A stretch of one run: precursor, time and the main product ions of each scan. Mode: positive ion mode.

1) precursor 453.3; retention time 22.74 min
mz         abundance
---------------------
445.8      11
445.2      6
442.3      7
437.4      15
436.8      7
436.3      36
435.3      100
434.7      12
434.0      7
433.7      15
420.6      9
418.6      8
416.8      19
413.3      8
412.0      11
408.3      11
406.7      10
403.9      9
397.2      9
395.9      10
395.4      6
375.4      5
366.7      9
343.5      8
322.3      5
319.1      41
303.1      13
299.2      8
286.1      5
285.3      8
283.3      11
253.2      20
251.1      12
239.2      56
221.3      6
168.3      5

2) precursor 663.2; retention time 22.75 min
mz         abundance
---------------------
653.8      26
651.6      6
648.9      8
647.2      11
646.3      7
645.5      6
644.4      12
643.3      11
642.5      6
628.5      7
627.1      7
626.4      6
620.2      8
613.0      9
611.1      5
608.4      28
607.6      9
607.4      88
593.5      5
592.6      7
583.3      5
552.7      7
552.3      28
551.6      9
551.4      100
523.5      10
496.3      19
495.3      57
459.4      5
437.2      80
384.6      6
360.2      12
339.6      10
339.3      26
337.3      8
314.1      5

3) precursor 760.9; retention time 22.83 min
mz         abundance
---------------------
750.5      7
750.0      8
748.5      6
747.6      4
747.3      10
744.4      6
743.5      10
742.4      4
740.8      5
725.2      5
723.7      5
696.8      4
683.1      4
677.5      5
676.5      5
646.5      5
551.5      12
549.6      5
499.4      5
498.4      37
482.4      5
481.4      25
480.7      6
480.4      100
453.1      4

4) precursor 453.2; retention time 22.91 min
mz         abundance
---------------------
444.6      8
443.1      8
439.8      15
436.8      12
436.2      29
435.5      6
435.2      100
434.2      17
432.2      11
430.6      10
423.2      7
421.9      10
418.9      7
417.3      14
416.0      12
409.9      6
408.6      11
394.7      7
393.2      5
391.3      12
389.4      7
364.1      5
354.3      6
319.2      31
318.1      8
304.1      10
303.2      16
301.4      6
299.2      14
286.3      8
271.0      8
261.1      6
254.3      13
253.2      12
240.4      8
239.2      77

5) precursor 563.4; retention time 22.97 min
mz         abundance
---------------------
561.4      22
553.7      83
551.4      24
547.8      20
547.5      87
546.7      37
546.2      100
545.4      81
544.1      62
542.0      22
538.2      34
536.3      40
534.8      23
531.6      28
530.9      39
529.1      30
527.7      50
526.7      46
520.5      33
519.8      22
518.2      20
517.3      35
506.6      27
505.3      47
500.9      36
498.1      20
487.4      30
486.3      29
468.1      28
447.2      27
430.0      27
405.5      26
375.1      33
366.5      19
311.3      23
260.5      21

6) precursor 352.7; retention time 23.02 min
mz         abundance
---------------------
334.2      5
333.2      4
331.3      6
330.6      5
330.3      25
329.6      14
329.4      100

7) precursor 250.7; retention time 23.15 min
mz         abundance
---------------------
244.6      54
241.9      41
237.5      36
235.0      25
233.1      62
232.2      26
231.2      57
227.1      38
224.1      4
223.2      5
221.3      10
215.2      13
212.0      9
209.0      80
207.2      19
205.5      29
205.3      26
203.3      15
195.1      37
194.0      11
193.1      18
183.5      10
179.3      44
177.1      13
175.5      23
174.2      12
169.2      66
161.9      11
153.3      51
141.3      100
139.5      9
121.5      8
119.5      12
111.5      45
110.6      14

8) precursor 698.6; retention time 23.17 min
mz         abundance
---------------------
688.0      17
687.5      32
683.0      16
682.6      28
680.4      30
679.9      26
679.5      36
678.5      100
677.5      17
676.4      26
665.2      18
663.5      59
661.5      22
660.9      34
657.6      37
654.5      22
653.4      19
645.1      22
642.3      16
640.7      22
638.1      21
621.2      29
609.5      19
603.8      27
599.6      17
584.4      26
583.5      16
578.1      18
566.7      17
537.5      40
534.3      22
529.8      28
519.3      16
475.1      20
459.5      22
437.2      44

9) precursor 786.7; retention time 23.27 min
mz         abundance
---------------------
784.5      75
778.3      91
777.3      33
776.3      53
775.4      39
774.5      76
770.8      45
768.5      71
767.5      45
766.9      59
751.5      45
749.1      41
748.6      68
734.1      50
729.9      100
728.7      56
726.4      35
723.1      39
718.6      35
700.5      69
699.8      82
682.5      37
672.5      69
667.6      75
645.3      34
640.9      33
612.7      52
606.9      81
601.6      49
600.5      36
599.5      34
594.3      34
579.8      39
559.3      53
544.0      37
450.6      39

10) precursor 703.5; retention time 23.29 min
mz         abundance
---------------------
701.4      22
692.7      23
690.8      20
689.9      19
687.4      17
685.5      24
684.5      31
683.9      22
683.7      67
680.6      26
675.4      16
673.4      20
672.4      21
671.3      18
670.0      37
668.6      15
667.7      20
666.4      14
665.6      24
658.6      16
655.3      23
646.8      15
645.2      16
612.2      18
611.3      30
610.4      18
605.6      23
597.3      18
591.3      33
589.9      25
564.6      17
563.6      66
544.5      14
540.0      13
438.2      41
437.2      100

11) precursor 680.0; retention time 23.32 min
mz         abundance
---------------------
679.8      26
668.9      8
664.2      12
663.4      12
662.5      21
660.5      16
653.9      13
648.8      15
644.6      9
642.0      17
627.3      9
622.6      11
621.1      12
616.1      14
603.7      14
596.6      8
561.2      10
539.6      12
538.5      46
537.8      34
537.5      100
524.5      22
517.5      12
510.7      16
507.4      19
506.5      12
503.3      8
495.3      9
487.3      26
453.3      13
447.4      8
438.1      8
437.2      28
420.8      8
371.3      9
331.5      9

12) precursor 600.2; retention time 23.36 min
mz         abundance
---------------------
593.3      21
589.3      28
588.8      27
584.0      23
583.6      47
582.3      24
581.3      59
580.7      27
580.4      100
577.8      25
574.9      40
569.8      23
568.6      23
563.5      49
562.8      46
560.8      22
557.0      54
540.8      30
529.6      52
492.4      25
486.7      27
453.1      28
446.4      31
408.4      33
406.9      24
369.4      22
367.3      23
352.3      45
350.5      22
349.2      72
339.3      30
309.3      23
291.3      63
273.9      30
233.3      38
175.3      38

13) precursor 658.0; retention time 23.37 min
mz         abundance
---------------------
651.4      39
647.8      47
643.4      48
641.4      44
640.4      82
639.3      50
638.6      44
634.9      34
628.4      43
623.4      79
622.3      56
621.5      47
598.6      39
597.5      31
593.6      51
591.4      60
588.7      87
579.6      34
576.1      36
569.6      44
567.3      49
548.6      36
545.9      43
537.8      55
525.1      52
501.4      32
437.3      32
428.9      64
425.4      30
407.4      83
349.2      82
336.1      32
329.3      34
319.2      59
291.2      56
233.2      100

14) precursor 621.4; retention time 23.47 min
mz         abundance
---------------------
621.4      91
619.4      51
608.0      23
607.6      14
604.4      13
603.9      13
603.7      18
603.4      27
600.1      17
589.9      14
587.1      23
584.6      13
581.5      16
567.2      15
563.4      49
557.3      13
545.3      28
537.9      18
536.6      32
508.7      15
507.9      13
503.3      14
487.3      41
447.3      15
438.3      33
437.3      100
429.2      18
423.2      45
420.3      16
419.2      20
409.3      32
389.4      23
387.3      15
313.3      12
296.5      25
213.0      12

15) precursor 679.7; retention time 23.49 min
mz         abundance
---------------------
679.8      10
679.5      100
661.6      5
660.6      7
660.3      11
643.6      4
642.8      6
636.1      6
634.9      5
630.9      7
624.6      6
624.0      5
621.4      15
613.8      4
611.6      4
608.8      5
603.4      7
562.5      5
561.3      6
552.9      5
546.4      5
545.4      9
538.5      19
537.8      8
537.5      67
524.6      7
507.5      6
506.6      9
487.3      7
453.3      10
447.4      5
437.2      7
389.3      6
371.3      5
338.4      5
332.3      4

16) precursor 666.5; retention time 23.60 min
mz         abundance
---------------------
658.3      19
657.8      16
648.5      9
648.3      13
647.6      29
647.3      100
646.4      21
641.9      7
638.6      9
629.8      8
629.4      14
609.5      14
608.7      9
608.4      67
607.4      10
555.3      9
553.4      10
552.7      7
552.4      34
551.4      7
523.4      7
497.5      6
496.3      13
493.4      9
475.3      14
457.2      7
445.8      8
439.2      8
438.2      31
437.3      44
429.0      9
359.2      7
340.3      27
339.6      17
339.3      48
309.1      6

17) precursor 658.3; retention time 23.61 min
mz         abundance
---------------------
650.3      46
648.0      57
645.4      44
640.5      36
639.6      30
639.4      72
638.2      37
636.7      32
635.4      37
630.0      71
624.0      45
622.9      35
621.6      32
602.6      51
599.0      40
597.4      36
588.8      32
562.7      30
542.6      30
540.6      42
535.8      48
523.4      48
483.2      53
465.4      34
461.0      32
425.3      39
415.1      44
407.4      39
367.4      41
350.5      35
349.2      66
291.2      98
265.3      30
233.3      100
231.2      37
220.3      31

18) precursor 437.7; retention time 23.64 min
mz         abundance
---------------------
429.8      5
428.9      10
427.8      6
427.2      10
423.8      18
422.4      8
421.4      27
420.9      10
420.3      6
419.4      7
419.2      10
418.0      8
413.5      9
411.4      6
407.1      6
402.8      5
401.1      6
395.1      5
393.3      5
383.3      7
377.3      15
374.8      6
370.5      5
358.5      20
357.4      20
350.5      5
349.4      5
304.2      20
303.4      11
303.2      100
299.3      12
253.3      5
244.8      8
240.3      6
239.2      26
225.2      17

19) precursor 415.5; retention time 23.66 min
mz         abundance
---------------------
407.6      8
399.7      12
398.6      11
398.4      22
397.5      13
397.2      100
396.7      14
396.4      42
394.1      8
390.5      11
385.1      31
375.9      9
359.3      28
358.4      10
344.9      18
343.2      24
313.3      11
304.1      10
302.2      13
296.1      11
295.2      65
281.2      16
280.1      10
279.2      10
278.1      13
277.2      27
259.3      10
247.2      11
217.3      11
203.2      18
202.3      15
199.2      24
161.3      9
133.5      20
119.8      10
119.6      65

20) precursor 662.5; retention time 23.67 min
mz         abundance
---------------------
654.6      7
653.8      31
648.8      8
645.2      5
644.4      13
643.7      10
643.3      7
642.6      8
634.9      8
631.2      6
630.8      7
630.4      9
626.9      6
625.7      6
608.5      17
607.7      13
607.4      54
590.9      5
571.2      8
552.4      30
551.4      100
524.8      5
523.6      6
504.9      5
502.4      6
501.3      10
496.3      16
495.6      10
495.3      60
479.8      6
479.1      7
459.2      5
447.3      5
438.0      6
437.2      35
337.3      6

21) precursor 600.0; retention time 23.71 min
mz         abundance
---------------------
592.7      53
591.3      52
590.2      32
586.5      66
584.4      53
583.2      55
582.2      31
581.4      28
580.6      84
580.1      50
575.4      40
573.6      34
562.7      98
560.5      28
555.4      37
554.9      51
543.6      47
542.7      33
541.5      48
540.5      38
520.3      34
488.9      52
487.2      80
484.3      31
474.2      38
387.4      100
383.2      30
370.5      57
367.3      32
349.3      56
332.3      43
306.4      31
291.2      48
283.9      32
275.2      27
175.3      41

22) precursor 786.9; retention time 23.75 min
mz         abundance
---------------------
777.4      48
776.9      57
774.1      52
771.4      41
770.4      38
768.5      62
767.5      74
766.6      45
765.5      26
752.3      43
751.5      23
750.5      50
736.5      51
722.5      56
719.9      30
718.0      53
712.7      36
710.5      33
699.6      27
697.8      28
675.1      39
674.4      40
672.7      34
651.8      29
631.7      30
629.4      29
628.6      30
613.7      30
610.4      25
603.4      24
600.5      38
599.5      100
577.5      24
564.1      25
559.7      32
473.1      43

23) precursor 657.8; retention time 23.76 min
mz         abundance
---------------------
649.6      37
648.4      95
647.1      36
644.4      23
643.6      25
641.2      20
640.1      59
639.4      35
638.5      53
634.5      22
633.4      27
627.3      26
621.5      41
619.6      21
617.8      23
607.4      31
603.0      26
602.0      33
599.3      32
591.7      34
581.4      21
578.3      30
561.4      22
546.8      24
544.5      28
541.3      34
437.1      23
407.2      36
367.2      46
349.3      41
342.0      21
291.2      100
255.9      25
235.3      28
234.3      27
233.3      62

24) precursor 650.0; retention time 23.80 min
mz         abundance
---------------------
640.8      57
639.5      22
636.6      18
636.3      29
634.3      28
633.3      100
632.4      33
631.7      24
631.5      65
630.2      76
626.0      38
623.4      33
617.6      49
616.1      22
612.6      41
610.5      27
605.4      24
593.3      30
591.5      37
590.6      21
582.3      78
575.2      39
556.4      19
541.3      21
540.8      22
537.4      32
535.3      20
532.8      19
488.8      23
487.3      20
484.6      21
462.1      30
437.3      39
382.3      26
359.1      21
325.4      69

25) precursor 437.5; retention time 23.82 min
mz         abundance
---------------------
427.1      16
421.2      26
420.3      9
419.4      5
419.2      12
418.2      5
416.6      7
413.5      9
412.1      5
407.2      6
402.9      5
398.7      7
393.6      12
393.2      5
392.3      5
383.3      5
366.4      5
363.3      5
358.4      21
357.4      45
356.1      13
321.4      5
321.1      5
318.9      7
314.2      11
307.4      6
304.2      18
303.4      27
303.1      100
299.4      11
253.2      8
239.2      31
227.2      5
226.2      6
225.2      39
223.2      5

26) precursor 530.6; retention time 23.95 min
mz         abundance
---------------------
522.5      89
521.6      14
520.7      11
520.0      34
519.7      100
516.2      48
515.3      18
514.1      32
513.8      19
512.2      20
511.6      28
501.5      12
501.0      12
500.8      12
498.5      19
495.3      11
494.3      12
493.7      12
484.2      12
472.6      23
470.5      11
469.1      13
468.1      12
436.5      12
397.3      14
363.8      12
333.2      11
251.1      20

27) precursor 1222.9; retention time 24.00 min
mz         abundance
---------------------
1223.2     44
1222.9     100
1041.2     3
1040.4     3
1040.1     39
878.1      9
716.1      2

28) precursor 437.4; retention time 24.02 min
mz         abundance
---------------------
430.2      5
429.8      10
426.8      6
421.5      5
421.3      30
419.1      12
413.3      8
412.6      6
404.2      5
403.2      8
393.3      9
392.3      6
389.1      8
387.0      8
383.2      9
381.3      11
377.2      9
375.6      10
370.8      6
358.5      10
357.9      5
357.4      32
325.0      8
304.1      16
303.4      11
303.2      100
301.4      7
299.3      15
297.8      9
297.3      5
267.2      5
251.3      7
240.1      9
239.2      25
236.1      5
225.3      11

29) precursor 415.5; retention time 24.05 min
mz         abundance
---------------------
409.1      8
406.3      12
399.3      29
398.4      9
398.1      17
397.3      100
396.4      30
386.3      8
377.7      11
373.8      8
373.3      13
353.3      9
346.7      7
340.2      11
326.4      8
319.9      8
314.1      8
313.4      10
305.0      7
300.3      8
295.4      20
295.1      55
277.2      23
273.3      7
271.5      10
270.9      6
259.2      16
255.1      7
247.2      13
217.3      8
192.4      7
180.3      10
151.3      8
127.3      9
119.9      11
119.5      51

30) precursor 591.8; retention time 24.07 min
mz         abundance
---------------------
581.3      24
575.4      52
574.3      24
573.8      47
573.3      100
572.7      34
572.1      35
562.8      28
555.7      25
555.1      38
551.9      47
549.4      38
545.4      56
544.9      49
534.7      37
532.9      45
511.1      28
510.4      27
493.9      46
487.3      36
477.4      35
475.9      25
474.7      25
456.9      31
430.2      24
423.2      47
419.9      44
411.3      28
409.3      38
391.3      33
355.1      41
340.3      27
333.3      87
321.4      30
299.5      32
225.2      42

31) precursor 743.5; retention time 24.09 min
mz         abundance
---------------------
741.4      20
735.9      24
734.9      36
728.7      22
725.5      29
723.7      17
723.1      33
715.0      17
707.7      21
706.7      25
706.5      23
696.6      22
695.5      18
694.9      22
689.4      22
677.3      44
667.7      17
661.5      30
651.5      23
631.5      18
614.3      17
604.5      18
603.6      38
577.4      25
517.9      18
505.1      22
504.1      37
503.1      100
490.1      21
429.9      27
429.1      54
359.1      18
355.9      26
301.0      20
300.2      18
299.1      57

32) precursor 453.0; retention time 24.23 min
mz         abundance
---------------------
445.6      12
440.9      7
438.7      7
437.5      10
436.3      32
435.5      20
435.3      93
434.3      14
433.3      16
422.3      11
418.0      7
417.5      14
416.6      16
413.2      6
410.5      6
407.3      8
404.8      13
397.2      8
368.7      8
361.8      7
339.3      6
334.1      6
329.3      7
319.1      12
317.1      12
307.1      6
299.3      9
291.3      6
269.8      11
269.1      9
253.3      18
244.4      8
240.2      13
239.5      11
239.2      100
227.1      6

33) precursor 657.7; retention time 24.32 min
mz         abundance
---------------------
650.8      44
647.6      54
646.9      90
643.3      49
642.1      61
641.1      61
640.4      44
639.9      71
639.2      50
638.5      52
635.4      28
627.2      32
621.6      43
620.5      73
600.4      34
598.0      39
596.8      31
596.2      37
591.6      68
559.6      49
544.6      29
542.5      42
540.6      35
527.3      30
523.3      39
512.3      37
497.5      35
483.3      29
441.4      60
436.8      38
425.2      62
367.4      50
350.3      34
309.3      33
291.2      89
233.2      100

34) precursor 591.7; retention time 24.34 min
mz         abundance
---------------------
583.2      87
581.9      59
576.4      61
575.6      64
575.0      57
574.6      58
573.7      54
573.3      63
572.5      78
556.8      46
554.6      40
545.4      92
542.1      50
535.4      33
526.9      32
520.4      53
518.9      58
517.2      43
509.3      59
495.6      45
492.4      37
479.7      37
477.0      34
465.9      43
463.2      51
457.4      36
448.2      37
445.0      56
441.5      34
411.8      38
409.2      79
391.2      56
355.1      100
324.2      44
321.3      33
254.4      33

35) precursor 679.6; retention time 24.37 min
mz         abundance
---------------------
679.8      9
679.5      100
677.6      10
677.5      29
669.4      9
668.9      19
661.5      9
660.4      21
659.5      15
656.8      11
650.4      10
646.3      11
643.6      11
642.5      9
635.0      11
633.4      12
621.4      31
617.8      12
615.9      9
614.9      10
567.3      12
566.6      12
562.4      9
561.5      11
545.3      14
538.5      25
537.5      82
530.8      9
515.2      9
506.5      26
453.1      10
448.3      9
447.3      10
429.3      10
389.0      9
342.9      10

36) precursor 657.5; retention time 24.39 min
mz         abundance
---------------------
647.8      36
646.5      29
643.3      59
642.8      37
641.8      33
641.2      53
640.3      40
639.6      73
638.6      72
637.6      29
637.0      50
628.1      33
623.9      85
623.1      32
621.6      46
620.5      48
619.8      36
617.5      33
613.3      34
611.8      29
601.5      34
597.4      45
591.5      30
588.8      29
518.8      28
513.4      35
465.4      100
407.3      62
405.5      33
349.3      47
331.0      46
330.1      34
310.5      41
291.2      55
290.1      44
233.2      73

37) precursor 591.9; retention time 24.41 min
mz         abundance
---------------------
581.5      86
575.3      67
574.5      31
573.8      84
573.4      98
572.3      53
571.9      31
561.4      45
555.8      89
554.7      41
547.2      28
546.4      100
545.4      66
538.8      27
532.9      30
513.6      29
512.5      29
510.2      40
509.3      66
502.5      29
487.4      41
484.5      30
478.5      45
476.8      53
474.7      42
426.5      30
423.0      27
409.2      72
391.2      78
366.5      52
350.8      29
339.4      27
331.0      72
321.4      32
299.2      28
246.1      50

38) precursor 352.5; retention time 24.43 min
mz         abundance
---------------------
336.2      5
335.3      5
334.2      5
333.3      4
331.1      8
330.6      7
330.3      30
329.6      10
329.4      100
245.3      5
237.3      6

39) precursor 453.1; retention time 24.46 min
mz         abundance
---------------------
446.9      7
442.5      13
438.5      17
437.3      21
436.4      35
435.6      14
435.3      75
434.3      30
433.6      8
433.2      27
430.8      8
427.3      9
426.4      11
423.2      7
421.6      7
418.8      8
418.4      12
417.4      9
416.6      9
415.4      13
413.0      11
405.1      8
395.1      8
394.5      8
387.3      11
328.3      7
313.5      13
307.0      11
299.4      20
267.1      8
253.2      15
241.2      8
239.6      7
239.2      100
235.3      18
233.3      9

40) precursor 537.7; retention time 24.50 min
mz         abundance
---------------------
529.9      76
528.5      32
526.3      80
525.9      100
521.7      45
521.1      29
520.7      95
520.5      75
519.7      75
519.2      77
518.3      83
517.2      34
513.6      29
512.6      47
509.4      44
504.2      70
502.8      93
501.6      59
500.6      84
499.6      58
497.5      51
493.2      79
485.6      29
483.7      50
482.3      55
481.8      85
437.2      75
424.7      29
422.8      28
410.6      31
399.0      30
378.8      37
352.4      33
282.4      31
278.4      48
199.8      32

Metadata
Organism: Actinobacteria
Instrument: amaZon ETD
Preparation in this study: 1 L cultures in IPS-2 medium extracted with EtOAc or BuOH; 100 ug analysed by LC-MS/MS on amaZon ETD ion trap.
This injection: extract: butanol; method: amaZon ETD ion trap; strain: CNQ796; medium: IPS-2
Title: actinomycete CNQ796, CNQ027, CNP993, CNP994, CNT335, CNX449, CNX657 extracts
MassIVE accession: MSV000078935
